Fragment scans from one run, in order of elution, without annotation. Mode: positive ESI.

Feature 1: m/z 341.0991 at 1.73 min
  227.8660,100
  321.7254,98
  281.9323,94
  283.0616,76
  323.2426,70
  135.9868,67
  241.1468,56
  222.0843,53
  321.9966,51
  208.2093,50
  310.9821,48
  312.1484,47
  266.0531,43
  123.1332,42

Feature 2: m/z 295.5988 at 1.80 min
  239.1058,100
  211.1438,83
  277.1386,78
  278.9907,43
  223.1188,36
  278.1506,33
  266.9211,33
  266.1498,33
  280.1805,32
  273.7134,30
  234.9595,29
  252.9437,26
  272.2746,26
  267.1548,25

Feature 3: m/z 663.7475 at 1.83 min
  607.3072,100
  551.2712,55
  608.3281,40
  552.3019,31
  495.2567,13
  618.9948,11
  495.0635,11
  632.1744,8
  617.0637,7
  655.7822,7
  334.0733,7
  618.6969,6
  618.1746,6
  553.2080,6

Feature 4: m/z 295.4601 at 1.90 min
  211.1167,100
  239.0583,76
  251.9782,69
  277.7559,61
  276.9295,56
  280.9905,55
  233.9752,54
  239.2815,43
  267.2582,41
  176.9596,41
  178.9594,40
  121.0208,39
  253.1466,36
  280.1301,36

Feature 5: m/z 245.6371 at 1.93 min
  217.1335,100
  120.1264,61
  227.9483,31
  227.1327,31
  203.9071,24
  199.0289,21
  119.9174,20
  206.1780,20
  221.9282,20
  144.0769,19
  171.9907,14
  216.1156,13
  149.1782,9
  229.8967,9

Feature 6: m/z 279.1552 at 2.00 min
  218.9605,100
  201.0803,49
  217.1562,44
  135.1388,44
  261.0493,43
  244.8076,40
  119.1155,39
  188.7728,36
  222.2094,28
  243.1156,27
  180.0162,26
  159.0217,25
  203.2404,25
  263.8829,25

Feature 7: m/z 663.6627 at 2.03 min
  607.2691,100
  551.2387,51
  608.3007,27
  495.2069,20
  607.5439,9
  552.2824,9
  634.5273,9
  513.8656,8
  496.2126,7
  551.6516,7
  610.5858,7
  553.2528,7
  602.4098,6
  324.8968,6

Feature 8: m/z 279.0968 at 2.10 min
  219.0591,100
  233.0774,55
  261.2327,50
  236.0293,46
  180.0183,43
  263.2526,40
  149.0843,34
  225.0219,33
  236.7991,29
  181.0531,29
  175.1366,28
  245.1157,27
  153.0219,24
  190.2095,22

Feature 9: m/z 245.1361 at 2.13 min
  217.1096,100
  120.0581,86
  200.0277,21
  219.0531,15
  228.0952,14
  187.1303,11
  139.0841,11
  203.9930,10
  226.0696,8
  215.1156,8
  227.0086,8
  218.1779,8
  110.9907,7
  198.9944,6

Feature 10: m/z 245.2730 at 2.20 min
  217.1110,100
  120.0210,19
  225.9756,17
  200.9222,11
  186.9279,11
  218.0996,9
  234.8964,9
  209.1161,6
  172.9142,5
  197.9904,5
  213.8030,5
  222.8680,4
  217.8713,3

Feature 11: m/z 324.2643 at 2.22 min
  114.0914,100
  289.0135,48
  306.0778,34
  156.1073,31
  305.1386,29
  278.9621,27
  296.1174,27
  281.2662,21
  204.2091,16
  316.2097,16
  271.1470,15
  310.9902,13
  251.1468,13
  157.0979,13

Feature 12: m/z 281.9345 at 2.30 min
  247.2139,100
  265.2509,81
  263.0612,34
  238.8031,27
  177.1304,17
  245.2625,16
  212.0843,15
  134.1467,14
  247.9594,14
  107.1416,13
  149.1371,13
  260.8032,12
  266.1703,12
  191.2215,11

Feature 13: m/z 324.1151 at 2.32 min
  289.0253,100
  114.1185,81
  192.9359,44
  295.0624,41
  266.2094,32
  301.6923,31
  232.9906,27
  305.2412,26
  263.9934,25
  305.9629,24
  294.7126,23
  267.0432,23
  231.1159,22
  280.1154,22

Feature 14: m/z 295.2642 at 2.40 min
  239.2103,100
  277.2435,81
  253.1786,68
  275.7588,58
  107.1153,50
  286.8970,47
  288.9592,40
  249.9785,38
  195.0541,38
  249.0608,37
  263.0842,37
  279.0724,35
  267.0911,32
  230.0531,30

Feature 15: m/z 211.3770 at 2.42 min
  191.8320,100
  152.0220,77
  193.0216,66
  181.0529,61
  183.1029,47
  194.8338,37
  138.0823,17
  155.1346,9
  169.8603,6
  192.2444,6
  194.1420,6

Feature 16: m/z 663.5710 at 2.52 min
  607.3442,100
  551.2374,55
  608.2866,29
  495.1567,14
  609.3179,13
  552.2452,11
  623.6468,10
  606.8351,9
  616.8209,8
  618.5408,8
  551.3815,6
  627.9083,5
  637.5218,5
  641.3656,5

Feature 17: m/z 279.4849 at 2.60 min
  218.9905,100
  242.1496,39
  185.1155,32
  180.1484,26
  245.1955,25
  224.0843,25
  144.0219,20
  206.0200,19
  261.0059,19
  260.0204,19
  188.1472,17
  220.8963,13
  234.9403,12
  222.9900,11

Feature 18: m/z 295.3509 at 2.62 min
  277.2384,100
  239.1361,93
  279.2651,66
  133.1469,38
  275.9445,36
  277.9004,34
  253.0953,29
  282.8652,26
  220.9287,25
  168.1782,25
  219.8967,23
  215.0219,23
  169.1783,21
  261.2090,21

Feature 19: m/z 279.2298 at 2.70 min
  218.9485,100
  137.0873,51
  215.1467,46
  180.1224,45
  261.0417,39
  163.0468,33
  235.0309,31
  222.0217,30
  179.1154,26
  223.9556,25
  233.9010,25
  252.8967,25
  219.8566,22
  136.1154,22

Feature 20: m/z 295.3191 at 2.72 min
  239.0391,100
  223.1893,68
  267.1161,58
  211.0503,45
  277.1379,45
  271.7408,43
  236.1286,32
  206.0529,30
  275.9351,29
  276.7429,27
  277.9277,25
  249.1782,23
  206.8028,23
  149.1176,22

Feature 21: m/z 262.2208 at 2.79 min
  217.9404,100
  233.9043,87
  203.9179,73
  234.9751,63
  157.9235,55
  193.9515,39
  189.9540,31
  175.8585,30
  233.0429,20
  235.9804,20
  158.9928,20
  129.9776,18
  146.9941,17
  153.1006,17

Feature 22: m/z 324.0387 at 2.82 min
  278.9852,100
  306.9456,91
  219.9197,70
  204.1380,68
  321.2100,65
  289.1467,60
  209.0843,57
  295.0255,56
  226.1947,53
  307.0785,51
  281.8924,46
  178.0532,45
  266.9808,44
  304.6778,44

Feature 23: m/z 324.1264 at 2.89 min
  114.1092,100
  306.0683,47
  289.0536,25
  193.0236,19
  307.0773,17
  156.0610,15
  305.1646,8
  307.9967,7
  173.0654,7
  301.8729,6
  282.1285,6
  247.0087,5
  267.2375,5
  264.0771,4

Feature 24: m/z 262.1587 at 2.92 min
  233.9922,100
  175.9897,86
  234.9943,79
  203.8912,68
  157.9547,59
  217.9221,57
  243.8023,20
  215.8208,16
  245.1276,15
  159.8969,13
  113.0844,12
  141.8156,12
  131.9535,12
  187.8366,11

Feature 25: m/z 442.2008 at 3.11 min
  396.9644,100
  310.1809,92
  416.0587,92
  423.8734,91
  432.5154,75
  426.0779,60
  413.8432,50
  395.0747,49
  378.9005,40
  230.1783,39
  280.9480,38
  368.7046,37
  403.3342,37
  357.1186,36

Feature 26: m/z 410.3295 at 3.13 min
  381.9898,100
  283.1352,52
  392.0965,40
  387.3665,27
  382.9596,26
  162.0198,22
  393.2240,22
  190.0543,19
  295.1060,17
  288.9974,17
  383.9771,16
  397.8683,16
  391.2159,15
  324.0753,14

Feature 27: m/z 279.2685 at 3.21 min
  219.0670,100
  234.8874,61
  217.0162,56
  232.9712,51
  220.0521,49
  261.2864,40
  260.0582,40
  268.7851,37
  178.2146,35
  177.9767,31
  263.1512,27
  207.0983,27
  205.2592,25
  129.9905,24

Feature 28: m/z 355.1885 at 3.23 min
  336.1000,100
  327.2451,50
  313.3655,47
  283.1682,43
  267.0535,39
  282.9246,38
  309.1359,31
  223.0560,28
  186.9909,26
  221.0377,24
  237.9592,24
  325.9792,22
  264.2719,21
  334.0856,21

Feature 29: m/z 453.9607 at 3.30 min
  263.9750,100
  420.1033,63
  434.1875,63
  378.8648,41
  435.1187,28
  291.9908,26
  437.1628,23
  436.1240,22
  408.1014,20
  299.9701,18
  443.2891,18
  391.0528,17
  304.0666,17
  262.0344,11

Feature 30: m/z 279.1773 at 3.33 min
  261.1128,100
  218.9650,93
  180.0125,89
  273.9593,80
  206.0142,78
  200.7721,72
  262.0623,67
  260.1002,65
  220.0826,64
  188.0257,56
  231.9908,56
  233.9962,55
  238.9215,54
  263.0851,53

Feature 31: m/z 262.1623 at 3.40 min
  233.9474,100
  217.9188,100
  157.9324,89
  175.9003,77
  203.9505,49
  221.9137,45
  189.9316,41
  234.9166,20
  222.7417,14
  243.0489,13
  187.9259,12
  171.8165,12
  236.7862,11
  141.9661,11

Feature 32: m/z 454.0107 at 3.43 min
  435.0182,100
  436.0642,99
  300.0721,97
  378.8468,97
  420.0586,90
  263.9926,69
  291.9211,60
  395.9592,59
  265.0222,56
  373.6753,51
  283.8826,45
  288.0345,44
  407.8651,43
  243.1902,37

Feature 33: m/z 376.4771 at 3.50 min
  358.0794,100
  322.0724,74
  231.0687,33
  316.1210,27
  248.9854,24
  348.0494,22
  359.0442,22
  251.1609,21
  111.0577,20
  360.0104,14
  320.0773,12
  333.7142,11
  335.0609,10
  356.9809,10

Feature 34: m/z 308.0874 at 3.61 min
  289.0535,100
  290.0822,24
  247.0331,10
  271.0433,9
  193.0705,8
  111.1457,4
  243.0709,4
  291.1260,3

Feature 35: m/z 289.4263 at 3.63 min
  271.0455,100
  246.9973,43
  243.0706,33
  205.0167,22
  232.9952,20
  229.0294,13
  272.0421,12
  261.0663,7
  244.0954,7
  253.0490,7
  231.0213,6
  225.0627,5
  201.1055,5
  215.0923,5

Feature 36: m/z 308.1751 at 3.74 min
  289.0618,100
  290.0549,26
  193.0492,17
  247.0292,16
  271.0672,11
  266.0671,7
  231.0358,7
  232.9946,6
  291.0772,5
  243.0704,5
  194.9842,3
  234.0363,3
  261.9508,3
  111.1304,3

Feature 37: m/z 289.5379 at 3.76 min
  271.0589,100
  247.0158,47
  243.0741,39
  205.0702,28
  233.0255,21
  272.0948,17
  229.0606,14
  253.0505,7
  231.0726,7
  248.0229,6
  215.0707,6
  225.0874,5
  261.0736,5
  177.0759,4

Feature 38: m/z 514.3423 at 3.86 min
  289.0903,100
  307.0759,70
  352.0682,42
  352.9807,24
  247.0457,19
  271.0513,15
  379.0493,13
  291.1417,11
  505.0446,11
  504.5169,11
  205.0127,9
  334.0239,9
  324.9530,9
  158.0843,7

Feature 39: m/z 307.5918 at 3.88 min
  289.0614,100
  290.0425,11
  246.9693,11
  271.0635,8
  111.1380,4

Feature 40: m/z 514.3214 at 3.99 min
  450.0226,100
  495.0534,54
  497.9803,50
  289.0725,31
  485.0827,29
  476.0777,28
  482.9529,28
  496.1540,27
  451.9661,26
  497.1816,24
  478.9747,23
  450.8950,23
  225.0670,23
  422.1426,21

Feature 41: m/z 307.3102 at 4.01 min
  289.0605,100
  290.0839,19
  288.0334,16
  247.0207,16
  261.9262,11
  111.0751,9
  233.0582,7
  193.0738,6
  270.9890,6
  243.0456,6
  210.0327,5
  286.9540,5
  291.9525,3
  296.3375,3

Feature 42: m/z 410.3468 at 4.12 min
  391.9964,100
  392.9917,26
  373.9563,11
  200.0970,7
  393.9892,5
  283.1991,5
  391.0872,4
  375.0060,4

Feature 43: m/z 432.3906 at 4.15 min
  414.1382,100
  415.1523,44
  416.1573,26
  142.1037,22
  222.0685,13
  336.0862,12
  246.0668,11
  264.1533,10
  413.1372,10
  396.1731,9
  291.0104,7
  318.0809,7
  370.0758,7
  317.0297,7

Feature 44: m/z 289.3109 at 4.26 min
  205.0047,100
  233.0025,45
  271.0710,36
  247.0355,16
  243.0759,14
  206.0312,10
  229.0307,10
  234.0072,6
  272.0435,6
  253.0602,5
  231.0164,4

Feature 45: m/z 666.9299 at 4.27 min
  630.0107,100
  648.0411,64
  649.0222,55
  630.9981,52
  547.9620,23
  650.0227,15
  533.9558,11
  342.0369,10
  360.9739,10
  632.0131,9
  611.9417,9
  586.0498,9
  605.0028,9
  529.0063,8

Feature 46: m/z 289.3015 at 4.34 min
  205.0416,100
  271.0485,52
  233.0267,42
  247.0125,24
  243.0661,21
  206.0205,12
  272.0655,11
  229.0610,10
  234.0368,7
  190.9734,5
  230.9925,5
  253.0193,5
  181.0730,3

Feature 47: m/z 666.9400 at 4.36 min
  630.0290,100
  648.0334,67
  631.0098,43
  649.0126,40
  547.9725,22
  533.9634,15
  650.0161,13
  612.0231,10
  548.9911,10
  632.0325,10
  551.9836,9
  620.0590,7
  534.9762,6
  586.0487,6

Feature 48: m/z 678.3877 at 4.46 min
  643.0292,100
  660.0250,93
  373.1125,84
  644.0659,67
  566.9524,66
  634.0493,64
  518.2174,61
  658.9650,60
  593.4911,56
  632.9035,55
  668.9547,52
  630.8737,50
  642.0618,47
  666.0045,47

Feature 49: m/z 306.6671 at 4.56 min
  287.0364,100
  289.0662,69
  288.0439,19
  259.0865,16
  247.0212,9
  271.1048,8
  290.0751,8
  219.0428,6
  139.1221,3

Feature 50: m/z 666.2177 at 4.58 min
  327.0484,100
  361.0741,93
  328.0222,19
  648.0328,16
  362.0868,12
  648.9930,6
  629.9832,4
  363.0453,4
  603.0132,3
  621.0869,3

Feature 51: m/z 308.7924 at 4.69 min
  169.0294,100
  141.1221,56
  123.0966,52
  291.0927,49
  159.1092,43
  151.0480,27
  289.0538,25
  273.1060,13
  263.0698,9
  249.0773,9
  247.0544,6
  292.1006,6
  221.0022,6
  170.0463,5

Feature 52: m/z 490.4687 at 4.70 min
  336.0464,100
  337.0156,91
  309.0921,61
  337.9911,23
  478.1455,9
  480.5493,9
  159.0351,7
  310.0908,6
  141.0969,5
  480.9895,5
  169.0717,4
  479.0846,4
  210.9912,3
  291.1514,3

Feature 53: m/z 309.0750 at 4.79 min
  169.0507,100
  159.1216,75
  291.0672,74
  141.1064,70
  123.1157,54
  151.0325,47
  273.0530,13
  249.0849,9
  221.0265,8
  263.1038,8
  292.0609,8
  160.1025,7
  170.0807,7
  193.0600,6

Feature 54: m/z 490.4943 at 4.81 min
  336.0421,100
  337.0271,95
  338.0284,40
  309.0856,40
  291.0958,8
  310.0370,8
  335.0980,8
  169.0698,6
  308.3223,4
  141.1425,3

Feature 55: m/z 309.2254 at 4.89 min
  169.0170,100
  141.1409,74
  291.0522,61
  159.1259,54
  123.1246,52
  151.0521,41
  273.0984,16
  292.0648,11
  221.0376,9
  249.0437,7
  142.1107,7
  263.0293,6
  170.0195,6
  124.1087,6

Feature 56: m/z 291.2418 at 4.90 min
  273.0741,100
  193.0321,87
  194.9731,32
  255.0515,30
  123.1098,29
  274.0758,24
  245.1000,23
  227.0906,21
  167.0206,18
  213.0493,16
  231.1077,12
  221.0195,11
  180.9653,11
  169.0362,9

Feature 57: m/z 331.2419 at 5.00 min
  233.0045,100
  313.0693,35
  190.9822,14
  289.0474,9
  234.0176,9
  314.1216,3

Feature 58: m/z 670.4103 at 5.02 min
  553.9904,100
  478.0550,47
  554.9905,41
  460.0664,36
  573.0003,16
  479.0925,12
  461.0678,11
  380.0473,9
  652.0938,8
  555.9962,7
  653.0756,7
  475.0397,7
  572.0425,7
  606.0328,6

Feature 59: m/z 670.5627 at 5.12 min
  554.0123,100
  554.9889,56
  478.0646,45
  460.0210,36
  572.9797,26
  479.0697,18
  475.0027,14
  555.9969,10
  652.0587,9
  461.0510,9
  606.0326,8
  572.0208,7
  380.0201,7
  573.9903,7

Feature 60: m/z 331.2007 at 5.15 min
  232.9851,100
  313.0394,27
  233.9776,12
  289.0289,11
  191.0503,9
  314.0685,8
  266.9601,6
  313.2495,5
  274.0218,5
  312.3226,5
  315.9292,4
  287.1598,4
  303.7637,3

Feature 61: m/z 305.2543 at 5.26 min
  287.0491,100
  269.0468,84
  259.0505,43
  241.0523,28
  247.0115,18
  270.0335,15
  288.0511,14
  219.0006,12
  230.9627,9
  242.0791,9
  260.0896,8
  277.0881,7
  195.0262,5
  261.9988,5

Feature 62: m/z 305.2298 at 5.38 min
  287.0413,100
  269.0295,62
  259.0253,32
  241.0696,19
  277.0757,14
  247.0719,12
  288.0267,9
  262.0394,9
  270.0239,8
  231.0218,8
  219.0275,5
  207.1506,5
  263.0141,4
  289.0210,4

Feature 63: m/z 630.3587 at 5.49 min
  611.9915,100
  585.9794,56
  593.9887,54
  568.0048,44
  612.9992,32
  586.9731,21
  594.9576,16
  568.9810,15
  533.9569,11
  541.9934,8
  614.0518,8
  516.0156,7
  341.9603,7
  588.0282,6

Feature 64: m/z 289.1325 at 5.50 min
  121.1024,100
  271.0606,32
  231.0327,19
  204.9559,15
  245.0769,13
  272.0491,9
  243.0537,8
  122.1460,7
  194.9991,4
  253.0780,4
  232.9761,3
  228.9780,3
  247.0241,3

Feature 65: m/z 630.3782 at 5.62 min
  612.0607,100
  595.9799,93
  613.9785,84
  612.9921,78
  586.0353,54
  611.0776,39
  569.9665,39
  568.0641,33
  595.0716,31
  588.0253,30
  569.1033,28
  534.0160,26
  593.9604,20
  533.0034,19

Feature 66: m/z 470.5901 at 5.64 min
  453.0838,100
  180.0781,64
  454.1548,27
  451.1315,15
  167.0002,14
  195.0041,14
  303.0718,12
  291.0153,12
  179.1236,9
  181.1228,8
  452.1728,6
  259.0747,5
  444.1013,5
  434.9872,5

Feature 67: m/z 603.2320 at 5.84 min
  313.0487,100
  314.0638,19
  317.0491,13
  312.1202,6
  416.0509,4
  570.0922,3

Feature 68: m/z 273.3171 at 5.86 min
  245.0780,100
  193.0629,22
  255.0500,20
  227.0585,15
  205.0102,14
  231.0480,13
  203.0206,13
  246.0726,10
  217.0639,5
  256.0387,5
  180.9942,4
  213.0972,4
  189.0171,4
  177.0361,3

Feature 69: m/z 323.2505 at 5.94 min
  169.0303,100
  155.1123,76
  123.1300,65
  291.0510,39
  305.0887,24
  273.0444,20
  173.0843,16
  151.0444,8
  292.0534,7
  170.0403,6
  221.0110,6
  194.9817,6
  249.0512,5
  141.1043,5

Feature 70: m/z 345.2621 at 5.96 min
  313.1077,100
  314.0885,21
  191.0329,11
  195.0321,4
  269.0338,4
  302.1474,4

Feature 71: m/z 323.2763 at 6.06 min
  169.0368,100
  155.1079,62
  123.0949,62
  291.0624,39
  305.1047,27
  273.0714,19
  173.1074,16
  249.1226,10
  221.0006,9
  263.0459,6
  141.1280,6
  292.1318,4
  247.0569,4
  151.0266,4

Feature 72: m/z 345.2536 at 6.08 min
  313.0567,100
  314.0522,12
  190.9879,11
  244.9402,8
  318.9957,6
  316.0576,5
  301.1215,5
  325.9867,4
  195.0428,4
  327.1931,3

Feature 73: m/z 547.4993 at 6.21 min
  420.0055,100
  421.9963,45
  359.9977,19
  421.0091,13
  460.0648,10
  292.9534,9
  362.0254,8
  232.9427,8
  294.9108,4
  361.0130,3
  207.9468,3
  529.1429,3
  462.0673,3

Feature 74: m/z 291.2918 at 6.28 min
  273.0664,100
  193.0193,62
  195.0335,52
  123.0991,48
  231.0727,18
  221.0053,16
  245.0390,15
  213.0846,15
  168.9859,14
  255.0632,13
  274.0923,12
  167.0240,11
  226.9922,10
  205.0035,9

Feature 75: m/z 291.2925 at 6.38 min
  273.0877,100
  193.0469,64
  123.1215,55
  195.0272,43
  213.0820,17
  274.0863,15
  169.0514,14
  221.0178,14
  231.0569,13
  167.0710,10
  245.1039,10
  227.0791,10
  249.1195,9
  204.9821,9

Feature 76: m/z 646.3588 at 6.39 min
  434.0797,100
  480.1426,62
  627.9899,56
  547.9026,56
  547.0804,46
  551.6245,45
  436.1044,44
  552.0647,42
  552.3030,38
  524.9329,36
  435.0705,35
  499.3258,35
  517.8116,33
  553.0012,33

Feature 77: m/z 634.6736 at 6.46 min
  536.0080,100
  437.9374,31
  537.0127,30
  617.0500,17
  591.0398,15
  615.0069,11
  344.9964,11
  438.9594,9
  538.0223,8
  588.9927,8
  618.0402,6
  276.9780,5
  592.0555,5
  485.1015,5

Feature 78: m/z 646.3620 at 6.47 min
  502.0572,100
  628.0519,89
  317.1153,87
  358.1964,69
  434.1052,62
  629.0783,53
  480.0444,53
  500.5222,51
  359.0906,49
  354.0291,48
  565.9017,46
  436.1533,43
  634.0191,42
  435.8705,41

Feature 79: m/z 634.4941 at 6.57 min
  535.9978,100
  437.9567,39
  536.9827,36
  537.9764,16
  618.0240,12
  438.9656,11
  344.9915,10
  617.0623,9
  520.0297,6
  591.0721,5
  343.9946,5
  396.6827,5
  572.0638,4
  276.9128,4

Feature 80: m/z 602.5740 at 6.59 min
  313.0954,100
  315.0934,68
  311.1048,46
  456.0885,30
  455.1169,12
  457.0627,10
  312.0837,7
  314.0662,7
  316.1162,6
  583.1222,3
  584.1100,3

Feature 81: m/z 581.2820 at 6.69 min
  563.1370,100
  564.0953,30
  511.0530,20
  423.1513,18
  441.1072,15
  483.0856,14
  467.0378,11
  537.1565,8
  389.1754,7
  465.1230,7
  512.1121,6
  249.0855,5
  442.1350,5
  493.1245,4

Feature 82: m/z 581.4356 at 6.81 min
  563.1190,100
  483.1094,49
  564.0765,32
  467.1086,28
  423.1198,15
  465.1531,15
  511.1355,12
  468.0916,9
  484.1127,9
  441.0564,7
  389.1980,6
  466.1632,5
  493.1146,5
  512.0620,4

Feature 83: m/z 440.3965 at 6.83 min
  313.0742,100
  421.2318,19
  314.0300,14
  423.1985,11
  340.9586,7
  403.2603,6
  191.0016,6
  422.1690,6
  379.9839,4
  373.0420,4
  421.9813,4
  397.9802,3
  380.9450,3

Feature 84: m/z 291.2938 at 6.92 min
  273.0547,100
  193.0729,67
  123.1072,55
  194.9644,43
  167.0505,19
  213.0254,18
  231.0595,17
  169.0350,16
  205.0422,13
  274.0779,13
  245.0814,12
  221.0241,11
  229.0996,9
  227.1408,8

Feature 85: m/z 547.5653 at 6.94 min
  420.0019,100
  422.0021,46
  360.0082,32
  421.0332,18
  362.0127,14
  361.0141,6
  460.0541,5
  232.9824,5
  487.0121,5
  402.0149,4
  292.9798,3
  341.9649,3

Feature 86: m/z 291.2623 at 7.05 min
  273.0593,100
  193.0393,63
  123.1037,47
  194.9983,45
  221.0249,15
  255.0764,15
  274.0746,14
  213.0545,13
  169.0525,12
  231.0583,12
  227.0839,11
  167.0583,11
  245.0414,10
  205.0361,9

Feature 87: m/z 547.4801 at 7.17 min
  385.2284,100
  386.2173,22
  420.0113,14
  367.2459,7
  360.0377,6
  422.0395,5

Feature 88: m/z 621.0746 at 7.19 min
  459.1886,100
  331.1245,99
  603.1906,89
  602.1356,65
  575.0605,42
  313.1092,34
  553.0693,31
  329.0998,31
  461.1943,29
  391.0766,29
  604.1865,28
  619.2158,27
  603.9559,26
  575.9357,24

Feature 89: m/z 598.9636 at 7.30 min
  441.1037,100
  581.1165,72
  291.1090,60
  309.0455,36
  442.1180,24
  485.0562,24
  582.0937,18
  579.1465,17
  273.0908,16
  195.0123,15
  431.1736,14
  459.0368,11
  563.1597,9
  292.0742,8

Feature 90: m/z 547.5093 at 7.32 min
  420.0093,100
  385.2368,54
  422.0358,51
  360.0104,32
  487.0204,27
  488.9624,15
  362.0454,11
  292.9710,11
  421.0366,10
  488.0621,9
  386.1721,8
  529.0875,6
  517.0034,5
  531.0786,5

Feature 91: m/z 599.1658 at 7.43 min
  441.1053,100
  581.0975,86
  291.1009,48
  485.0417,29
  442.0946,27
  483.1342,26
  582.0660,25
  431.0950,23
  580.1075,14
  484.1121,13
  273.0572,12
  563.1708,10
  309.0673,8
  194.9778,8

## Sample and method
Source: Fungi
MS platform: amaZon X
Preparation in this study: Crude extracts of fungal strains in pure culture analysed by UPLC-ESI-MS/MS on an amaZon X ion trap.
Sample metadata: setting: root endosphere isolate; method: UPLC-ESI-MS/MS, amaZon X; material: crude extract of pure fungal culture
Dataset: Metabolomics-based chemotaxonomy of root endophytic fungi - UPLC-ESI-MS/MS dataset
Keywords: Endophytes, Fungi
